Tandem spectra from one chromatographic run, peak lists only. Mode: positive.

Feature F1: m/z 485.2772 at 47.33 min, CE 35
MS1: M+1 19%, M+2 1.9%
(468.1415,100)
(395.9493,94)
(409.9577,88)
(454.2327,87)
(432.2356,86)
(342.0038,72)
(472.2530,71)
(458.1322,66)
(440.0986,65)
(324.9218,63)

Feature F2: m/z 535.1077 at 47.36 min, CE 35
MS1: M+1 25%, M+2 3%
(287.0647,100)
(449.0035,20)
(517.0751,4)
(491.0869,3)

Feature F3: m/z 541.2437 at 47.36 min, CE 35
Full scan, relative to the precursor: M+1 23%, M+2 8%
(405.2676,100)
(523.2476,24)
(497.2635,5)
(524.5150,5)
(293.2289,3)
(379.2176,2)
(476.7474,2)
(345.3432,2)
(274.1716,2)
(469.3835,2)

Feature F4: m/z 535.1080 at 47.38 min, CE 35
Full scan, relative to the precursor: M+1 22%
(287.0403,100)
(449.0397,20)
(517.2455,4)
(491.0753,3)

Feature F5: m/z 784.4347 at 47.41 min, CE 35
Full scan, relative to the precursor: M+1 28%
(731.0994,100)
(520.0799,21)
(730.3200,19)
(234.9907,18)
(652.2104,16)
(323.0404,14)
(279.0710,13)
(766.4819,11)
(293.0091,11)
(519.0500,10)

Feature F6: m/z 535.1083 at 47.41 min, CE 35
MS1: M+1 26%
(287.1219,100)
(449.1714,21)
(517.0718,5)
(491.1827,3)

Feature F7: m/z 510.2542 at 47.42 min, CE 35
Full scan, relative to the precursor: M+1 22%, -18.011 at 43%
(492.3687,100)
(261.3219,52)
(491.7476,46)
(466.3949,43)
(493.4720,40)
(343.0020,38)
(474.0563,37)
(373.4312,31)
(460.4076,30)
(445.1575,27)

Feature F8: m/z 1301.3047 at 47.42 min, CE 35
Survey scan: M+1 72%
(1282.6875,100)
(989.5792,73)
(1139.6989,67)
(1213.8257,44)
(777.4477,41)
(991.2917,40)
(900.3690,37)
(435.8099,27)

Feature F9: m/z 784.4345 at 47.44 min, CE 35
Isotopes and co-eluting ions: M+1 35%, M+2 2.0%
(730.9903,100)
(520.1494,17)
(652.1741,13)
(766.3548,12)
(278.9712,12)
(234.9577,12)
(730.2062,11)
(293.0507,9)
(323.1119,8)
(336.9878,8)

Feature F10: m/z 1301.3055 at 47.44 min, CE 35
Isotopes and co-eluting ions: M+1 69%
(1257.7214,100)
(1256.7217,52)
(926.4578,43)
(1250.3584,26)

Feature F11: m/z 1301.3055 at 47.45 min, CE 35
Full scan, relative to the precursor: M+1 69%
(867.9762,100)
(1283.4117,96)
(622.3734,40)
(619.1924,37)
(1084.2793,26)

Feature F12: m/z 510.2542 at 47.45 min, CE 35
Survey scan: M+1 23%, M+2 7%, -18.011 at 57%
(492.3835,100)
(452.3458,71)
(466.1853,63)
(493.1973,53)
(482.2966,51)
(496.4448,47)
(261.9742,46)
(480.2321,44)
(420.8915,33)
(501.4686,32)

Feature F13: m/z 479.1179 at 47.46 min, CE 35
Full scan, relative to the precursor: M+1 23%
(317.0587,100)
(461.0463,8)
(443.0225,1)

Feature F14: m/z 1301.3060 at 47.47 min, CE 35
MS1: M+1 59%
(1169.0021,100)
(704.2301,63)

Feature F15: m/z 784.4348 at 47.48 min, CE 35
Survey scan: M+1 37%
(730.9301,100)
(766.2439,14)
(278.9461,14)
(234.9918,12)
(323.0027,12)
(520.2109,10)
(367.0778,9)
(652.2360,9)
(380.9510,8)
(730.2722,7)

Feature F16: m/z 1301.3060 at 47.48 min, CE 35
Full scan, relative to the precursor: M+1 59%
(1249.7686,100)
(784.4045,88)
(1283.4355,82)
(903.3584,69)
(705.0060,62)
(945.1915,36)
(778.4486,36)

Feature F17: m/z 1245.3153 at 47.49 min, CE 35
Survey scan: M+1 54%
(1068.4766,100)
(1083.0166,90)
(1226.3682,83)
(1025.6750,82)
(699.1382,76)
(1109.6509,60)
(745.1860,36)
(1081.5304,34)
(1026.8330,22)

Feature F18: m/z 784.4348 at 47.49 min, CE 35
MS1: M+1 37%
(731.7291,100)
(732.3369,84)
(767.3666,23)
(690.0206,16)
(278.9705,14)
(235.0219,14)
(704.1142,13)
(279.9885,13)
(653.2142,11)
(643.8442,10)

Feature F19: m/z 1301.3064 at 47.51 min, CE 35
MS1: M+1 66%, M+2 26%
(867.6777,100)
(1257.6577,87)
(814.4080,81)
(552.2970,74)
(883.4751,71)
(1151.3770,60)
(1239.9467,46)
(857.5199,44)
(1284.5405,44)
(1258.4866,28)

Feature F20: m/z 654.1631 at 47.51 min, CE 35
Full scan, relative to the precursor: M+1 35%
(272.1258,100)
(271.0288,63)
(273.0934,51)
(274.0783,35)
(436.1193,31)
(435.1217,20)
(434.1221,17)
(433.0964,10)
(492.1869,6)
(489.9767,4)

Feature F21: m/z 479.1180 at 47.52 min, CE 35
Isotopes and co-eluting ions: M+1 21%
(317.1008,100)
(461.2067,9)
(272.9412,2)
(443.1019,1)

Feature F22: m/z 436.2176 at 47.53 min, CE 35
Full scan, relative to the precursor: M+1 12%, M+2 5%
(274.1212,100)
(418.1507,70)
(273.0105,51)
(272.1106,32)
(303.0267,32)
(408.0949,29)
(378.4079,27)
(361.1326,24)
(394.3479,22)
(186.0609,19)

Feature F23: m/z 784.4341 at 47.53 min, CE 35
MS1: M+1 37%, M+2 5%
(731.9360,100)
(767.2831,20)
(731.0196,12)
(279.9462,12)
(382.0162,11)
(368.0715,9)
(521.1669,9)
(234.9525,8)
(411.9310,7)
(703.9418,7)

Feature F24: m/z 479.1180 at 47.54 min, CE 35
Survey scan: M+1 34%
(317.0978,100)
(461.1887,6)
(442.9543,2)
(460.4838,2)
(273.1752,1)

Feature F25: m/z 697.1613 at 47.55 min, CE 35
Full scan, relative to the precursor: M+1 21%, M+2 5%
(317.0648,100)
(565.0193,60)
(302.1342,8)
(479.1532,2)
(611.0497,2)
(679.2662,1)
(664.1943,1)
(547.0118,1)
(274.2489,1)

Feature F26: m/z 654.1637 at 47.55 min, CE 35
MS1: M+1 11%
(272.0414,100)
(271.1216,91)
(273.0502,68)
(274.1232,40)
(436.0692,38)
(434.0764,25)
(435.0948,21)
(492.1819,13)
(433.1437,7)
(522.2437,3)

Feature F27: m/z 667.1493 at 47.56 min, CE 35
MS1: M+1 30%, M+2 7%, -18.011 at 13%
(649.1710,100)
(271.1038,28)
(287.1031,27)
(535.1440,25)
(519.2127,9)
(353.0696,3)
(605.0071,3)
(517.1471,2)
(309.0709,2)
(449.1050,2)

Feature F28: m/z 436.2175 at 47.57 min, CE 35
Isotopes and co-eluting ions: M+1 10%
(418.2887,100)
(274.3277,52)
(392.1231,41)
(270.8172,41)
(394.4161,36)
(377.1487,33)
(273.2464,28)
(350.8687,22)
(409.1450,20)
(404.8270,20)

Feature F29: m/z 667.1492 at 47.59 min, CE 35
(649.2100,100)
(271.1224,24)
(287.0662,23)
(535.1487,23)
(648.5755,10)
(519.0862,10)
(650.2137,7)
(517.1133,3)
(353.1523,2)
(397.1912,2)

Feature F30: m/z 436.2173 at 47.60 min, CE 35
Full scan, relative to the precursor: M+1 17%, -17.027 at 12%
(418.2456,100)
(361.2419,63)
(274.2860,35)
(408.0810,23)
(394.4603,22)
(284.2542,18)
(392.3276,12)
(421.2223,11)
(273.2979,10)
(377.3074,10)

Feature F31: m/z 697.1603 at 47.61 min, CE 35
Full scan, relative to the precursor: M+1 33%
(317.1395,100)
(565.0333,61)
(302.0870,8)
(274.1762,2)
(611.1069,1)

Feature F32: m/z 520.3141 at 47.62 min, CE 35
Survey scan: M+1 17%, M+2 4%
(485.0735,100)
(484.4620,17)
(279.0196,10)
(235.0985,9)
(191.0480,9)
(323.0037,7)
(366.9170,7)
(272.1359,7)
(271.1385,4)
(320.9616,3)

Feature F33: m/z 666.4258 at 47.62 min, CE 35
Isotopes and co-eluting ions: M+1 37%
(649.1691,100)
(309.1552,5)
(353.2382,4)
(397.1799,3)
(265.0067,3)
(605.3142,3)
(221.0896,2)
(561.3484,2)
(367.1187,2)
(441.2650,2)

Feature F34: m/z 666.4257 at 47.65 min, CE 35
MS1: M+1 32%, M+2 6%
(649.2032,100)
(309.1505,4)
(353.0856,4)
(605.1738,4)
(397.1595,3)
(265.1006,3)
(485.1088,2)
(221.1535,2)
(441.1901,2)
(323.0023,2)

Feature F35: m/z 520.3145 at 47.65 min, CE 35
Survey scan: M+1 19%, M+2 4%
(485.0604,100)
(235.0084,12)
(278.9811,10)
(191.0339,10)
(367.0331,6)
(323.0850,5)
(321.1329,5)
(272.1111,3)
(442.8825,3)
(271.0421,2)

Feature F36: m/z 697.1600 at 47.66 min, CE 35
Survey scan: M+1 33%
(317.0732,100)
(565.0389,58)
(318.0965,27)
(566.0926,27)
(302.0541,8)
(303.0694,2)
(479.0010,1)
(274.1373,1)

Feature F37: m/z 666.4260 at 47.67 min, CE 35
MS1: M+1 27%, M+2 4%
(649.1750,100)
(353.0933,4)
(309.0940,3)
(605.1342,3)
(561.1526,3)
(265.0759,3)
(397.1415,3)
(441.1467,2)
(221.0827,2)
(322.9504,2)

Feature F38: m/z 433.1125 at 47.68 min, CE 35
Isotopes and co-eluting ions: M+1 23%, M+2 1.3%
(271.0291,100)

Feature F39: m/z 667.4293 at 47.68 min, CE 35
(649.1704,100)
(650.2260,18)
(271.0458,11)
(287.1875,8)
(535.1973,8)
(519.1672,6)
(309.0518,3)
(605.2086,3)
(353.1417,3)
(397.2091,3)

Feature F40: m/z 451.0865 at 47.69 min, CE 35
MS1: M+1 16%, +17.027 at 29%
(203.0263,100)
(231.0100,3)
(289.1309,3)
(433.1797,3)
(288.1217,1)
(146.9989,1)
(287.1729,1)

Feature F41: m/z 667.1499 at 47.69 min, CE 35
(649.1747,100)
(271.0754,7)
(650.1951,6)
(535.1229,5)
(287.1822,4)
(309.1327,4)
(519.1193,3)
(353.0914,3)
(605.3727,2)
(561.2582,2)

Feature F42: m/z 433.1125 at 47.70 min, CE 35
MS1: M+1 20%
(271.0476,100)

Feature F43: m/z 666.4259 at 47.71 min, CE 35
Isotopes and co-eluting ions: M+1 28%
(649.1695,100)
(650.1861,27)
(271.0513,12)
(287.1056,8)
(535.0589,8)
(519.0746,5)
(309.1220,4)
(353.0880,3)
(265.1283,3)
(517.1680,3)

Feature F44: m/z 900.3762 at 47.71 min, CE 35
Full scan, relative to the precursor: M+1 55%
(330.2085,100)
(716.2158,80)
(785.2830,45)
(813.3153,32)
(580.2385,27)
(882.2059,26)
(758.3311,19)
(606.2436,18)
(604.3412,17)
(261.1332,16)

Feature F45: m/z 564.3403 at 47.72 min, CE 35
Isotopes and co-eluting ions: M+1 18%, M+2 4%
(529.0749,100)
(235.0523,19)
(191.0659,17)
(528.4601,14)
(278.9294,12)
(322.9375,9)
(367.0261,9)
(411.0924,7)
(486.8516,3)
(365.1332,3)

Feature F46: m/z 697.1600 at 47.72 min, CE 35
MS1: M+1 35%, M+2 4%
(317.1094,100)
(565.0715,60)
(318.1208,32)
(566.0652,30)
(302.0326,8)
(303.0552,2)
(679.1223,1)
(274.1300,1)
(611.0860,1)

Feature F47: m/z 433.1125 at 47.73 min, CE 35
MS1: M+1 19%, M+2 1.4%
(271.0345,100)

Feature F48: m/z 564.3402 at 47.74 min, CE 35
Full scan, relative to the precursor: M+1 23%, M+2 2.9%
(529.0068,100)
(234.9949,17)
(190.9960,14)
(278.9964,11)
(367.0352,9)
(411.0035,7)
(323.0659,6)
(365.1966,2)
(233.0786,2)
(442.8778,2)

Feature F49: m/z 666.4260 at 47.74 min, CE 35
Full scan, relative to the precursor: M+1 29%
(649.1618,100)
(650.2220,14)
(271.0730,7)
(535.0645,4)
(287.0698,4)
(309.0931,3)
(519.1328,3)
(353.1088,3)
(397.2138,3)
(605.2464,3)

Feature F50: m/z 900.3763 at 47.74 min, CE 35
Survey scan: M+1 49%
(330.2770,100)
(716.1893,67)
(785.3807,35)
(813.2938,26)
(580.3500,24)
(882.3008,21)
(390.1776,17)
(606.3392,16)
(261.1016,14)
(758.4250,14)

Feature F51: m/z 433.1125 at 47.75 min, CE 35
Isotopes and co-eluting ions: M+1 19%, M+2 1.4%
(272.0843,100)
(271.0646,50)

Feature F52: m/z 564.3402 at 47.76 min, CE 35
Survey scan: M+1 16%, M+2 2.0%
(529.1275,100)
(235.0489,19)
(191.0609,16)
(528.4249,14)
(278.9486,13)
(367.0157,10)
(323.0216,9)
(411.1309,7)
(486.8552,3)
(365.1200,2)

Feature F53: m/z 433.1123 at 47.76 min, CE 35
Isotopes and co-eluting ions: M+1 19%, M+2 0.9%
(272.0872,100)
(271.0801,49)

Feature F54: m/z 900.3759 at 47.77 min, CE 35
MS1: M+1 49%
(330.1794,100)
(716.1526,63)
(785.3232,36)
(813.2365,26)
(580.3621,23)
(882.3403,21)
(606.3078,20)
(758.2868,16)
(261.0434,16)
(275.1015,15)

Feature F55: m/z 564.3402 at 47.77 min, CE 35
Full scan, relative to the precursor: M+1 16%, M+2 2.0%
(529.0343,100)
(271.1162,66)
(433.1555,31)
(530.0685,16)
(234.9775,13)
(190.9493,10)
(278.8774,8)
(322.9329,7)
(367.0431,6)
(411.0841,5)

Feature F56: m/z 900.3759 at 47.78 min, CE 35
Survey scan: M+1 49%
(330.1805,100)
(717.1757,71)
(331.1397,47)
(716.2023,41)
(814.2892,39)
(786.2710,37)
(883.3361,34)
(580.3031,24)
(261.0854,21)
(581.2989,21)

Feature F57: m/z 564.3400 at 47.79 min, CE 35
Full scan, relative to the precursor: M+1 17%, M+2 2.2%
(528.9652,100)
(271.0455,27)
(433.0952,13)
(234.9743,12)
(530.0485,11)
(191.0074,9)
(278.9473,8)
(366.9895,7)
(322.9754,7)
(411.0672,5)

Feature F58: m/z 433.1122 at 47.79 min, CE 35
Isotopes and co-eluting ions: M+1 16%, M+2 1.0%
(272.0848,100)
(271.0610,48)

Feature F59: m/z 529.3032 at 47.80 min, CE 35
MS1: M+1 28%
(191.0072,100)
(511.3249,79)
(235.1368,76)
(488.1089,61)
(485.1422,53)
(278.8203,50)
(189.0129,30)
(367.1335,28)
(397.2471,25)
(411.0051,24)

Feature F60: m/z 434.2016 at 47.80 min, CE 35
(272.0717,100)
(271.0904,42)

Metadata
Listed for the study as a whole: Petroselinum crispum, blank sample
Instrument: LTQ-FT (Thermo Fisher Scientific)
Run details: organism: Petroselinum crispum; cultivar: Paramount; tissue: shoot; treatment: greenhouse grown
Dataset: LC-MS analysis of parsley
Accession: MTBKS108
